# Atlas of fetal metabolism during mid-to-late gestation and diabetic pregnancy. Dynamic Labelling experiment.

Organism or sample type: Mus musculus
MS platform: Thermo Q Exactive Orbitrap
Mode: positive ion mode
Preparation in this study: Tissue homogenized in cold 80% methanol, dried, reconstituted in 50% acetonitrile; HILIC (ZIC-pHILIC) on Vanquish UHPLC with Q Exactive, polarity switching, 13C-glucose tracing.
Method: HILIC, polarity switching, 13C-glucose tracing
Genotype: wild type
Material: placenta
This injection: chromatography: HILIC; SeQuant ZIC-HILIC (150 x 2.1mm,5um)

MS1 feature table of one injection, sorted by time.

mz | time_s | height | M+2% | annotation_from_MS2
160.1457 | 370 | 2.5e5 | - |
160.1257 | 373 | 1.9e6 | - |
160.1272 | 373 | 1.4e6 | - |
102.0550 | 373 | 1.2e6 | - |
323.2160 | 373 | 9.4e5 | - |
160.1418 | 373 | 8.2e5 | - |
74.0604 | 373 | 6.2e5 | - |
162.0920 | 373 | 3.2e5 | - |
319.2576 | 373 | 3.1e5 | - |
160.1106 | 373 | 2.6e5 | - |
358.9456 | 373 | 1.9e5 | - |
160.1328 | 376 | 3.2e8 | - | C8H18NO2+
161.1300 | 376 | 1.0e6 | - |
101.0598 | 376 | 5.2e5 | - |
126.0217 | 379 | 4.7e7 | 4 |
146.1171 | 379 | 1.2e7 | - |
201.9329 | 379 | 7.5e6 | 12 |
163.9769 | 379 | 4.7e6 | - |
251.0355 | 379 | 2.3e6 | - |
364.9025 | 379 | 2.2e6 | - |
120.0654 | 379 | 2.2e6 | - | C4H10NO3+
185.9590 | 379 | 1.3e6 | - |
539.0193 | 379 | 1.2e6 | - |
148.0034 | 379 | 1.1e6 | - |
451.9609 | 379 | 8.5e5 | - |
414.0052 | 379 | 6.1e5 | - |
366.8997 | 379 | 5.9e5 | - |
326.9466 | 379 | 5.5e5 | - |
288.9910 | 379 | 5.1e5 | - |
348.9286 | 379 | 4.1e5 | - |
127.0210 | 379 | 3.1e5 | - |
165.9753 | 379 | 2.8e5 | - |
167.0476 | 379 | 2.5e5 | - |
169.9853 | 379 | 1.6e5 | - |
127.0191 | 379 | 1.5e5 | - |
110.0071 | 379 | 1.0e5 | - |
95.0857 | 379 | 8.4e4 | - |
108.0113 | 382 | 1.6e6 | - |
144.1016 | 382 | 9.8e5 | - |
257.8990 | 382 | 8.0e5 | - |
413.0195 | 382 | 2.7e5 | - |
241.9252 | 382 | 2.5e5 | - |
420.8684 | 382 | 1.8e5 | - |
404.8946 | 382 | 9.9e4 | - |
250.0499 | 385 | 3.7e6 | 7 | C7H17KNO4S+
339.8444 | 385 | 2.3e5 | - |
259.8970 | 385 | 1.6e5 | - |
87.0443 | 385 | 8.6e4 | - |
156.0764 | 388 | 1.2e7 | - | C6H9N3O2 [M+H]+
110.0713 | 388 | 3.1e6 | - |
118.0861 | 388 | 2.6e6 | - |
276.1543 | 388 | 3.6e5 | - |
100.0758 | 388 | 3.3e5 | - |
162.8986 | 388 | 3.1e5 | - |
234.9621 | 388 | 1.6e5 | - |
157.0734 | 388 | 1.3e5 | - |
194.0320 | 388 | 1.1e5 | - |
176.8747 | 391 | 8.4e6 | 21 |
160.9008 | 391 | 2.1e6 | - |
96.9279 | 391 | 4.4e5 | - |
298.8122 | 391 | 2.4e5 | - |
180.8708 | 391 | 1.3e5 | - |
178.1067 | 391 | 9.8e4 | - |
276.8304 | 391 | 9.3e4 | - |
88.0760 | 391 | 8.7e4 | - |
176.1276 | 394 | 2.1e6 | - |
252.9501 | 394 | 4.7e5 | - |
314.7860 | 394 | 4.1e5 | 35 |
290.9057 | 394 | 1.4e5 | - |
328.8613 | 394 | 8.3e4 | - |
348.0688 | 398 | 8.9e6 | 2 |
94.9298 | 398 | 2.5e6 | - |
386.0244 | 398 | 2.0e6 | 6 |
423.9801 | 398 | 8.3e5 | 13 |
559.1557 | 398 | 4.8e5 | - |
136.0613 | 398 | 4.1e5 | - |
232.8408 | 398 | 3.5e5 | - |
461.9358 | 398 | 3.2e5 | 22 |
370.0506 | 398 | 2.0e5 | - |
216.8670 | 398 | 1.6e5 | - |
408.0062 | 398 | 1.5e5 | - |
370.7522 | 398 | 1.2e5 | - |
234.8389 | 398 | 1.0e5 | - |
445.9620 | 398 | 9.0e4 | - |
351.0786 | 398 | 8.5e4 | - |
84.0447 | 401 | 3.4e5 | - |
276.1901 | 401 | 1.2e5 | - |
147.0759 | 404 | 1.2e7 | 7 | C5H10N2O3 [M+H]+
130.0496 | 404 | 1.2e7 | 9 | C5H8NO3+
132.0651 | 404 | 2.6e6 | 2 |
133.0601 | 404 | 5.5e5 | 2 |
150.0859 | 404 | 2.1e5 | - |
260.9429 | 404 | 1.8e5 | - |
208.9718 | 404 | 1.6e5 | - |
171.0758 | 404 | 1.1e5 | - |
78.9560 | 404 | 8.9e4 | - |
160.1326 | 407 | 2.2e6 | - |
90.0552 | 407 | 1.9e6 | - |
123.0551 | 407 | 1.4e6 | - |
664.1133 | 407 | 1.0e6 | 8 |
222.9873 | 407 | 4.9e5 | 12 |
185.0316 | 407 | 4.4e5 | 8 |
101.0710 | 407 | 4.1e5 | 6 |
702.0689 | 407 | 2.6e5 | 13 |
332.5602 | 407 | 1.9e5 | - |
129.0656 | 407 | 1.3e5 | - |
279.0464 | 407 | 1.1e5 | - |
194.0839 | 407 | 1.0e5 | - |
740.0247 | 407 | 9.8e4 | - |
212.0943 | 410 | 5.2e6 | 4 | C7H18NO4S+
364.0622 | 410 | 8.9e5 | - |
290.0857 | 410 | 6.7e5 | - |
326.1066 | 410 | 5.0e5 | - |
402.0180 | 410 | 4.1e5 | - |
110.0269 | 410 | 3.4e5 | - |
93.0652 | 410 | 3.4e5 | - |
308.0963 | 410 | 3.3e5 | - |
288.0735 | 410 | 3.3e5 | - |
326.0290 | 410 | 1.8e5 | - |
86.0603 | 410 | 1.4e5 | - |
188.1022 | 410 | 1.1e5 | - |
294.0934 | 410 | 1.1e5 | - |
96.9278 | 416 | 3.7e5 | - |
114.0657 | 416 | 1.5e5 | - |
247.1389 | 416 | 9.2e4 | - |
258.1089 | 419 | 3.3e7 | 1 | C8H21NO6P+
148.0598 | 419 | 4.8e6 | 11 | glutamic acid, C5H9NO4 [M+H]+
223.9712 | 419 | 6.9e5 | 15 |
102.0550 | 419 | 5.8e5 | 9 |
386.0242 | 419 | 5.6e5 | - |
261.9269 | 419 | 4.1e5 | - |
284.1050 | 419 | 1.8e5 | - |
362.0820 | 419 | 1.5e5 | - |
207.9974 | 419 | 1.4e5 | - |
245.9531 | 419 | 1.2e5 | - |
317.8930 | 419 | 1.1e5 | - |
296.0646 | 422 | 9.8e6 | 7 |
104.1070 | 422 | 1.2e6 | - | C5H14NO+
132.0706 | 422 | 8.0e5 | - |
258.1205 | 422 | 1.5e5 | - |
259.1066 | 422 | 9.7e4 | - |
124.9984 | 422 | 8.7e4 | - |
507.1515 | 422 | 8.2e4 | - |
132.0804 | 425 | 1.0e6 | - |
132.0830 | 425 | 4.9e5 | - |
280.0906 | 425 | 4.1e5 | - | C8H20NO6P [M+Na]+
132.0683 | 425 | 2.8e5 | - |
230.9211 | 425 | 2.6e5 | - |
132.0860 | 425 | 1.5e5 | - |
132.0598 | 425 | 1.4e5 | - |
236.9913 | 425 | 1.1e5 | - |
207.9877 | 425 | 9.4e4 | - |
132.0763 | 428 | 1.9e8 | - |
133.0796 | 428 | 9.3e6 | - |
90.0551 | 428 | 3.6e6 | - |
133.0734 | 428 | 2.3e6 | - |
114.0661 | 428 | 1.4e6 | - |
170.0319 | 428 | 4.9e5 | - |
553.1662 | 428 | 2.9e5 | - |
115.0502 | 428 | 2.0e5 | - |
389.1775 | 428 | 1.8e5 | - |
263.1451 | 428 | 1.1e5 | - |
525.1516 | 428 | 8.4e4 | - |
132.0711 | 431 | 1.3e6 | - |
290.0857 | 431 | 2.8e5 | - |
361.1634 | 431 | 2.2e5 | - |
326.1063 | 431 | 2.1e5 | - |
132.0664 | 431 | 1.9e5 | - |
343.1630 | 431 | 1.5e5 | - |
308.0965 | 431 | 1.2e5 | - |
226.8665 | 431 | 1.2e5 | - |
306.0059 | 431 | 1.2e5 | - |
188.9108 | 431 | 9.9e4 | - |
291.9734 | 431 | 8.6e4 | - |
230.0948 | 434 | 3.7e6 | 5 | Ergothioneine, C9H15N3O2S [M+H]+
268.0504 | 434 | 2.9e6 | 9 |
186.1052 | 434 | 5.6e5 | - | C8H16N3S+
288.0735 | 434 | 9.3e4 | - |
134.0443 | 437 | 1.0e6 | 8 |
88.0396 | 437 | 2.7e5 | - |
129.0658 | 437 | 2.0e5 | - |
162.0754 | 437 | 1.9e5 | - |
209.9557 | 437 | 1.8e5 | 16 |
116.0342 | 437 | 1.6e5 | - |
249.0529 | 437 | 1.4e5 | - |
144.0649 | 437 | 1.2e5 | - |
247.9113 | 437 | 1.1e5 | - |
190.1178 | 441 | 4.3e5 | - |
176.0548 | 441 | 1.6e5 | - |
158.0443 | 441 | 1.4e5 | - |
184.0795 | 441 | 1.2e5 | - |
259.9839 | 441 | 1.1e5 | - |
217.1288 | 441 | 1.0e5 | - |
148.0599 | 444 | 3.1e6 | 12 | C5H9NO4 [M+H]+
222.0283 | 444 | 2.2e6 | 7 | C5H14NO4P [M+K]+
102.0550 | 444 | 3.6e5 | 9 |
184.0640 | 444 | 1.7e5 | - |
106.0499 | 444 | 1.6e5 | - |
162.9552 | 444 | 1.1e5 | - |
250.0499 | 447 | 2.7e6 | 8 | C7H17KNO4S+
216.0622 | 447 | 3.4e5 | - |
275.0513 | 447 | 2.8e5 | - |
254.0178 | 447 | 1.6e5 | - |
243.9796 | 447 | 8.6e4 | - |
146.0919 | 450 | 2.1e6 | 1 | C5H12N3O2+
160.1075 | 450 | 6.1e5 | - |
104.0706 | 450 | 6.0e5 | - |
192.0316 | 450 | 5.9e5 | 5 |
146.0265 | 450 | 2.9e5 | 23 |
195.0418 | 450 | 1.3e5 | - |
86.0603 | 453 | 3.0e5 | - |
185.0701 | 453 | 9.6e4 | - |
184.0727 | 456 | 2.8e7 | 1 | C5H15NO4P+
104.0706 | 456 | 8.9e5 | - |
87.0443 | 456 | 3.7e5 | - |
206.0545 | 456 | 3.7e5 | - |
262.0494 | 456 | 1.3e5 | - |
124.9996 | 456 | 1.2e5 | - |
106.0863 | 456 | 1.1e5 | - |
134.0444 | 459 | 6.1e5 | - |
86.0603 | 459 | 2.8e5 | - |
98.9843 | 459 | 1.6e5 | - |
249.0529 | 459 | 1.1e5 | - |
336.1384 | 459 | 1.1e5 | - |
173.0204 | 459 | 9.1e4 | - |
276.1177 | 459 | 9.1e4 | - |
100.0758 | 459 | 8.3e4 | - |
176.0547 | 463 | 1.0e5 | - |
158.0443 | 463 | 8.4e4 | - |
489.1125 | 466 | 1.2e6 | 3 | Citicoline, C14H26N4O11P2 [M+H]+
176.1025 | 466 | 7.2e5 | 2 |
159.0759 | 466 | 7.1e5 | 2 | C6H11N2O3+
214.0580 | 466 | 1.5e5 | 8 |
152.0484 | 469 | 7.2e5 | 5 |
168.0433 | 469 | 3.4e5 | - |
192.0318 | 473 | 3.2e5 | - |
325.0417 | 473 | 1.8e5 | - |
101.0347 | 473 | 1.8e5 | - |
146.0266 | 473 | 1.8e5 | - |
97.0286 | 473 | 9.4e4 | - |
118.0610 | 476 | 7.7e6 | - |
212.0426 | 476 | 1.1e6 | 1 |
329.1474 | 476 | 1.1e5 | - |
119.0580 | 476 | 8.2e4 | - |
608.0863 | 479 | 6.7e5 | 8 |
204.0861 | 479 | 6.0e5 | 2 | C8H14NO5+
138.0546 | 479 | 2.0e5 | - | C7H8NO2+
112.0506 | 479 | 1.5e5 | - |
630.0681 | 479 | 1.4e5 | - |
646.0420 | 479 | 1.0e5 | - |
615.1519 | 483 | 1.0e5 | - |
209.0681 | 483 | 9.6e4 | - |
381.0776 | 486 | 2.3e5 | 7 |
179.9817 | 486 | 2.2e5 | - |
201.9636 | 486 | 8.4e4 | - |
120.9659 | 490 | 2.0e5 | - |
114.0913 | 490 | 1.3e5 | - |
450.0165 | 490 | 1.0e5 | - |
102.0551 | 490 | 1.0e5 | - |
360.1484 | 490 | 9.9e4 | - |
365.1038 | 490 | 9.5e4 | - |
399.1428 | 493 | 1.8e6 | 4 | S-adenosyl-L-methionine, C15H22N6O5S [M+H]+
428.0347 | 493 | 1.0e6 | 3 |
250.0923 | 493 | 1.5e5 | - |
142.0260 | 496 | 4.3e6 | 1 |
164.0077 | 496 | 6.4e5 | - |
283.0442 | 496 | 4.5e5 | - |
305.0260 | 496 | 1.8e5 | - |
353.1125 | 496 | 1.0e5 | - |
569.0531 | 496 | 9.4e4 | - |
335.0720 | 496 | 8.2e4 | - |
185.9896 | 503 | 1.5e5 | - |
276.1541 | 506 | 4.7e5 | - | C11H21N3O5 [M+H]+
338.0746 | 510 | 1.1e5 | - |
142.9476 | 513 | 1.6e5 | - |
324.0576 | 516 | 1.5e5 | - |
357.1210 | 520 | 1.6e5 | - |
100.1122 | 520 | 8.6e4 | - |
484.1144 | 523 | 4.4e5 | 6 |
506.0964 | 523 | 1.1e5 | 9 |
234.0761 | 526 | 1.1e6 | 1 |
203.0520 | 526 | 9.1e5 | - |
243.0254 | 526 | 1.3e5 | 5 |
114.0912 | 526 | 1.3e5 | - |
291.1286 | 533 | 2.1e5 | 10 |
527.1558 | 533 | 1.9e5 | 6 |
522.2005 | 533 | 1.4e5 | 5 |
325.1114 | 533 | 1.1e5 | - |
405.0076 | 536 | 5.2e5 | 3 | C9H15N2O12P2+
584.0863 | 536 | 9.0e4 | 17 |
427.0933 | 540 | 3.6e5 | 7 |
449.0749 | 540 | 8.2e4 | - |
205.1177 | 543 | 9.4e4 | - |
364.0636 | 547 | 3.3e5 | - |
261.0359 | 547 | 1.2e5 | - |
152.0562 | 547 | 1.1e5 | - |
283.0177 | 550 | 8.4e4 | 12 |
277.1018 | 557 | 1.8e5 | 11 |
508.0010 | 561 | 8.0e5 | 4 |
529.9827 | 561 | 1.5e5 | - |
309.1643 | 561 | 1.2e5 | 11 |
88.0760 | 561 | 9.6e4 | - |
337.1703 | 561 | 9.1e4 | 15 |
689.2080 | 568 | 1.4e5 | 8 |
828.0857 | 568 | 1.1e5 | - |
684.2526 | 568 | 1.1e5 | 9 |
827.9188 | 568 | 8.4e4 | - |
250.0499 | 571 | 4.8e5 | 8 | C7H17KNO4S+
709.9314 | 571 | 2.1e5 | - |
710.0748 | 571 | 2.0e5 | - |
710.2179 | 571 | 1.6e5 | - |
709.7885 | 571 | 1.6e5 | - |
621.3159 | 571 | 1.3e5 | - |
621.4414 | 571 | 9.3e4 | - |
710.3613 | 571 | 9.2e4 | - |
621.1909 | 571 | 8.5e4 | - |
128.9532 | 574 | 1.8e5 | - |
123.0551 | 574 | 9.7e4 | - | C6H7N2O+
114.0912 | 582 | 1.3e5 | - |
162.1119 | 585 | 2.8e5 | - | C7H16NO3+
186.9996 | 585 | 9.1e4 | - |
212.0862 | 585 | 8.5e4 | - |
212.0943 | 588 | 1.2e7 | 5 |
613.1570 | 588 | 5.8e6 | 10 |
307.0821 | 588 | 2.3e6 | - |
635.1386 | 588 | 8.3e5 | 10 |
171.1122 | 588 | 6.8e5 | - | C8H15N2O2+
205.1542 | 588 | 1.6e5 | - |
308.0805 | 588 | 1.5e5 | - |
130.0496 | 588 | 8.3e4 | - |
484.1148 | 588 | 8.2e4 | - |
242.6411 | 591 | 6.6e5 | - |
104.0707 | 591 | 1.8e5 | - | C4H10NO2+
657.1203 | 591 | 9.1e4 | - |
212.0838 | 591 | 8.3e4 | - |
556.1356 | 595 | 8.4e4 | - |
164.9200 | 598 | 1.8e5 | - |
142.9381 | 598 | 1.4e5 | - |
88.0760 | 598 | 9.9e4 | - |
175.1436 | 602 | 6.1e5 | - | C8H19N2O2+
128.9532 | 608 | 2.8e5 | - |
606.0819 | 618 | 1.4e5 | 13 |
88.0760 | 618 | 9.6e4 | - |
444.0297 | 622 | 3.4e5 | 3 |
484.9736 | 625 | 1.0e5 | - |
215.0153 | 639 | 6.6e5 | 18 |
236.9972 | 639 | 2.0e5 | 17 |
126.1023 | 646 | 1.3e5 | - | C6H12N3+
322.9912 | 649 | 8.6e4 | 11 |
203.1497 | 662 | 1.2e6 | - | C8H19N4O2+
191.1383 | 679 | 1.8e5 | - |
116.0705 | 683 | 2.3e5 | 2 |
133.0968 | 683 | 1.8e5 | 2 |
298.1860 | 689 | 1.5e5 | 2 |
189.1591 | 707 | 2.5e6 | - | C9H21N2O2+
114.0912 | 707 | 2.0e5 | - |
131.1175 | 707 | 1.3e5 | 8 |
128.9532 | 710 | 3.7e5 | - |
79.0216 | 720 | 1.3e5 | - |
325.1589 | 730 | 1.1e5 | - |
144.1014 | 730 | 1.0e5 | - | C7H14NO2+
189.1339 | 734 | 2.1e5 | - | C7H17N4O2+
130.0859 | 734 | 1.6e5 | - |
161.1279 | 737 | 1.3e6 | - | N-Methyllysine, C7H16N2O2 [M+H]+
322.0753 | 761 | 3.1e5 | 6 | C11H16NO10+
344.0571 | 761 | 2.4e5 | - | C11H15NNaO10+
88.0759 | 761 | 1.0e5 | - |
366.0390 | 761 | 9.0e4 | - |
84.0810 | 768 | 1.7e5 | - |
131.0892 | 768 | 9.7e4 | - |
112.0869 | 771 | 1.3e5 | - |
147.1123 | 778 | 7.9e6 | - |
130.0859 | 778 | 4.6e6 | - |
169.0941 | 778 | 1.0e6 | - |
191.0760 | 778 | 6.6e5 | - |
84.0811 | 778 | 5.2e5 | - |
358.1990 | 778 | 3.4e5 | 4 |
129.1020 | 778 | 2.1e5 | - |
359.1625 | 778 | 1.8e5 | - |
114.0912 | 778 | 1.3e5 | - |
527.2494 | 778 | 1.2e5 | - |
231.0682 | 781 | 1.0e5 | - |
118.0861 | 787 | 2.1e5 | - |
88.0759 | 801 | 9.6e4 | - |
104.1070 | 810 | 9.3e5 | - |
118.0861 | 810 | 2.0e5 | - |
175.1184 | 814 | 1.2e7 | - |
176.1158 | 814 | 1.8e5 | - |
158.0919 | 814 | 1.5e5 | - | C6H12N3O2+
197.1002 | 814 | 1.2e5 | - |
116.0705 | 814 | 1.2e5 | - |
79.0216 | 820 | 1.4e5 | - |
88.0759 | 824 | 1.0e5 | - |
104.1070 | 830 | 1.4e7 | - |
105.1103 | 830 | 7.7e5 | - |
104.1106 | 833 | 8.9e4 | - |
128.9532 | 837 | 3.3e5 | - |
246.1802 | 864 | 7.3e5 | 1 | C11H24N3O3+
88.0760 | 864 | 1.0e5 | - |
189.1340 | 870 | 3.5e6 | - | Homoarginine, C7H16N4O2 [M+H]+
